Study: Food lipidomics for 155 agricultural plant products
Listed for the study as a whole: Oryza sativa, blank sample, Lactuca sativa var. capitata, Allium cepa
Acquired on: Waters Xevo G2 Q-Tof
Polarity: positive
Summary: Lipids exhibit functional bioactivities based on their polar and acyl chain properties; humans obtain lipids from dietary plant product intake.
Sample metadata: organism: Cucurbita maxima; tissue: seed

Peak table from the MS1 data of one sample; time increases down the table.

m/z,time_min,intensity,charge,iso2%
114.0912,2.89,7.4e2,-,-
566.3706,2.89,7.0e2,-,-
130.0488,2.89,6.5e2,-,-
442.3967,2.89,3.2e2,-,-
600.4201,2.89,3.1e2,-,-
156.1135,2.89,2.8e2,-,-
226.1794,2.91,1.5e3,-,-
689.4818,2.91,9.5e2,-,-
179.1260,2.91,3.6e2,-,-
111.0916,2.91,3.5e2,-,-
173.1331,2.93,1.8e3,-,-
181.1598,2.93,1.3e3,-,-
198.1850,2.93,8.7e2,-,-
287.2220,2.93,8.5e2,-,-
445.3852,2.93,7.4e2,-,-
241.2027,2.93,6.9e2,-,-
386.3207,2.93,6.1e2,-,-
415.3583,2.93,4.0e2,-,-
524.3707,2.93,3.4e2,-,-
584.4244,2.93,3.3e2,-,-
157.1374,2.93,3.1e2,-,-
111.1174,2.93,2.1e2,-,-
193.1514,2.95,1.4e3,-,-
146.9816,2.95,4.0e2,-,-
151.0932,2.95,2.0e2,-,-
601.4717,2.97,1.6e3,-,-
419.3111,2.97,1.2e3,-,-
710.4559,2.97,1.1e3,-,-
420.3232,2.97,6.3e2,-,-
712.4760,2.97,5.1e2,-,-
163.1354,2.97,4.7e2,-,-
678.4695,2.97,3.6e2,-,-
545.3983,2.99,2.6e3,-,-
466.3769,2.99,9.6e2,-,-
693.4690,2.99,7.0e2,-,-
738.5120,2.99,6.0e2,-,-
103.1139,2.99,4.8e2,-,-
144.9784,2.99,4.5e2,-,-
425.3772,2.99,4.2e2,-,-
461.3570,2.99,2.9e2,-,-
665.4416,3.02,1.7e3,-,-
179.0728,3.02,6.0e2,-,-
647.4483,3.02,5.1e2,-,-
601.4209,3.02,4.8e2,-,-
205.0845,3.02,3.4e2,-,-
237.1725,3.02,2.8e2,-,-
697.4836,3.02,2.4e2,-,-
359.3126,3.05,1.3e3,-,-
149.0261,3.05,1.2e3,-,-
235.1802,3.05,6.3e2,-,-
683.4378,3.05,5.0e2,-,-
341.3058,3.05,4.4e2,-,-
524.4017,3.05,4.4e2,-,-
600.4092,3.05,3.6e2,-,-
893.5649,3.06,9.1e2,-,-
409.3330,3.06,6.9e2,-,-
714.5051,3.06,6.4e2,-,-
102.0899,3.06,5.7e2,-,-
713.4795,3.06,4.6e2,-,-
156.0757,3.06,3.1e2,-,-
590.4363,3.07,2.2e3,-,-
349.2726,3.07,1.0e3,-,-
875.5208,3.07,2.5e3,-,-
267.1459,3.07,1.8e3,-,-
492.4060,3.07,1.0e3,-,-
897.4922,3.07,9.7e2,1,-
407.3605,3.07,7.4e2,-,-
710.4733,3.07,6.9e2,-,-
175.1471,3.07,3.4e2,-,-
566.3697,3.07,2.3e2,-,-
190.9579,3.08,1.8e3,-,-
611.3650,3.08,9.5e2,-,-
573.4187,3.08,8.9e2,-,-
690.4968,3.08,8.7e2,-,-
251.1888,3.08,7.4e2,-,-
195.1176,3.09,9.9e2,-,-
193.1431,3.09,8.5e2,-,-
430.3639,3.09,5.6e2,-,-
117.0885,3.09,5.5e2,-,-
695.4441,3.09,4.0e2,-,-
458.3884,3.09,3.2e2,-,-
116.1072,3.09,2.2e2,-,-
207.1624,3.10,3.3e2,-,-
528.4220,3.10,3.2e2,-,-
156.1092,3.10,2.9e2,-,-
331.3170,3.10,2.7e2,-,-
393.3525,3.11,7.9e2,-,-
199.1692,3.11,6.9e2,-,-
384.3555,3.11,5.7e2,-,-
600.4168,3.11,4.0e2,-,-
445.3639,3.11,3.6e2,-,-
443.3626,3.12,8.3e2,-,-
372.2567,3.12,6.0e2,-,-
107.0708,3.12,3.8e2,-,-
430.3869,3.12,2.5e2,-,-
465.3772,3.12,2.2e2,-,-
336.3300,3.13,1.5e3,-,-
114.0902,3.13,8.0e2,-,-
357.3007,3.13,3.4e2,-,-
130.0526,3.13,3.2e2,-,-
336.3246,3.14,2.3e3,1,-
170.1292,3.14,2.2e3,-,-
422.3121,3.14,7.6e2,-,-
156.0800,3.14,3.8e2,-,-
205.0879,3.14,2.8e2,-,-
171.1472,3.16,1.1e3,-,-
712.4817,3.16,8.9e2,-,-
399.3502,3.16,5.8e2,-,-
386.3921,3.16,5.4e2,-,-
195.1231,3.16,5.1e2,-,-
157.0800,3.16,3.0e2,-,-
538.4068,3.16,2.7e2,-,-
710.4615,3.17,7.9e2,-,-
271.2771,3.17,4.0e2,-,-
319.2838,3.17,2.3e2,-,-
464.3453,3.17,2.0e2,-,-
688.4916,3.19,2.2e3,-,-
436.3420,3.19,2.0e3,-,-
450.3481,3.19,1.6e3,1,-
814.5638,3.19,1.6e3,-,-
796.5446,3.19,1.3e3,1,-
119.0910,3.19,9.0e2,-,-
689.4844,3.19,8.4e2,-,-
430.2560,3.19,8.1e2,-,-
121.1213,3.19,7.1e2,-,-
209.0783,3.20,1.6e3,-,-
168.0413,3.20,8.5e2,-,-
113.1343,3.20,8.0e2,-,-
717.4355,3.20,2.3e2,-,-
209.0817,3.22,1.9e3,-,-
834.5196,3.22,1.5e3,-,-
408.3119,3.22,1.2e3,-,-
801.5720,3.22,8.6e2,-,-
524.3944,3.22,8.5e2,-,-
191.0730,3.22,6.2e2,-,-
716.5185,3.22,5.2e2,-,-
714.4970,3.22,4.0e2,-,-
179.1270,3.22,3.4e2,-,-
854.5240,3.22,2.9e2,-,-
316.2884,3.22,2.9e2,-,-
171.1284,3.22,2.6e2,-,-
427.3616,3.24,1.1e3,-,-
394.2893,3.24,7.2e2,-,-
423.3214,3.24,5.4e2,-,-
209.0894,3.24,5.1e2,-,-
691.5111,3.24,4.3e2,-,-
237.1776,3.24,3.5e2,-,-
585.4455,3.24,3.0e2,-,-
130.1230,3.24,2.0e2,-,-
575.4287,3.26,1.2e3,-,-
395.3691,3.26,7.4e2,-,-
815.5383,3.26,5.5e2,-,-
193.1415,3.26,5.1e2,-,-
689.5007,3.26,4.9e2,-,-
714.5173,3.26,4.7e2,-,-
391.3500,3.26,3.8e2,-,-
166.9584,3.26,3.0e2,-,-
134.1163,3.27,4.9e2,-,-
858.5756,3.27,3.9e2,-,-
373.3352,3.27,2.5e2,-,-
339.3444,3.27,2.1e2,-,-
899.5178,3.28,9.9e2,-,-
114.0924,3.28,7.3e2,-,-
163.1335,3.28,7.0e2,-,-
476.4085,3.28,3.7e2,-,-
336.3184,3.28,2.9e2,-,-
193.1511,3.28,2.6e2,-,-
428.3751,3.28,2.3e2,-,-
877.5416,3.30,9.4e2,-,-
479.3725,3.30,4.8e2,-,-
293.1958,3.30,3.9e2,-,-
425.3720,3.31,9.7e2,-,-
139.0475,3.31,9.4e2,-,-
894.5578,3.31,5.6e2,-,-
492.4000,3.31,5.5e2,-,-
280.1646,3.31,4.9e2,-,-
666.5392,3.31,2.3e2,-,-
151.0935,3.32,3.8e2,-,-
284.2921,3.32,3.3e2,-,-
167.0862,3.32,2.5e2,-,-
130.0502,3.32,2.2e2,-,-
774.5496,3.33,1.1e3,-,-
772.5349,3.33,9.4e2,-,-
775.5738,3.33,7.0e2,-,-
226.1839,3.33,3.1e2,-,-
719.4677,3.33,2.4e2,-,-
772.5550,3.34,1.8e3,-,-
790.5640,3.34,1.5e3,1,-
117.0898,3.34,4.9e2,-,-
119.0877,3.38,8.7e2,-,-
644.4620,3.38,6.5e2,-,-
682.4489,3.41,1.9e3,-,-
710.4777,3.41,1.6e3,-,-
690.5030,3.41,1.4e3,-,-
671.4803,3.41,8.5e2,-,-
773.5660,3.41,5.2e2,-,-
291.1931,3.41,2.0e2,-,-
712.4900,3.44,2.5e3,-,-
505.4070,3.44,1.7e3,-,-
713.5034,3.44,1.2e3,-,-
